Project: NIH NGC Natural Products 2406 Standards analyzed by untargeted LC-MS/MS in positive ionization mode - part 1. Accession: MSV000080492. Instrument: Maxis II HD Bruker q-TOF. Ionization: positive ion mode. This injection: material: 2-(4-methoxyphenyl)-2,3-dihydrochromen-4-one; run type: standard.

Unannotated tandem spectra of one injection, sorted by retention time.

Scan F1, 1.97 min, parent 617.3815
strong (>30%): 617.391
medium (5-30%): 201.123 303.239 115.038 315.157 168.102 84.081 100.040 499.277
weak (<5%): 267.135

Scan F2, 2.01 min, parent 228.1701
strong (>30%): 228.171
medium (5-30%): 151.122 210.165 81.073 137.093 149.102 109.103 126.129
weak (<5%): 193.132 129.128

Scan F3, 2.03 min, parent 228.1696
strong (>30%): 228.168
medium (5-30%): 154.122 109.100 151.129 99.041 115.054 166.137 172.135 126.130 81.071

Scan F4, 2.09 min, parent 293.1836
strong (>30%): 168.103 102.091 100.039 84.079 201.128
medium (5-30%): 267.135 185.129 140.072 85.089 283.130

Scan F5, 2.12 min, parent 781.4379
strong (>30%): 781.448 133.086 243.122 89.058 199.096 137.060 287.151 111.043 95.049
medium (5-30%): 87.044

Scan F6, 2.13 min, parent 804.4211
strong (>30%): 803.426 804.427
weak (<5%): 804.268

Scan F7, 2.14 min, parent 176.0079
strong (>30%): 95.009 86.002 104.012
medium (5-30%): 86.991 116.006 76.998 87.998 96.001 92.986 137.002

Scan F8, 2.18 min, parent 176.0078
strong (>30%): 95.009 104.013 116.004 86.003
medium (5-30%): 125.009 77.990 76.999 146.011 137.004 117.000

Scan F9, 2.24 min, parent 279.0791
strong (>30%): 261.070 185.071
medium (5-30%): 157.076 217.041 156.068 218.048 262.070 279.082 201.064
weak (<5%): 171.052

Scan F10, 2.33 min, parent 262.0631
strong (>30%): 230.038 185.072
medium (5-30%): 218.044 157.079 156.065 188.027 186.071 244.057 200.030 217.044

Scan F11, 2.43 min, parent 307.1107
strong (>30%): 275.085
medium (5-30%): 199.087 231.058 247.090 171.090 217.041 232.066 230.051 276.089 170.082

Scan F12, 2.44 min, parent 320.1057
strong (>30%): 243.056
medium (5-30%): 272.050 228.034 244.053 216.033 320.106 258.083 200.042 257.083 102.968
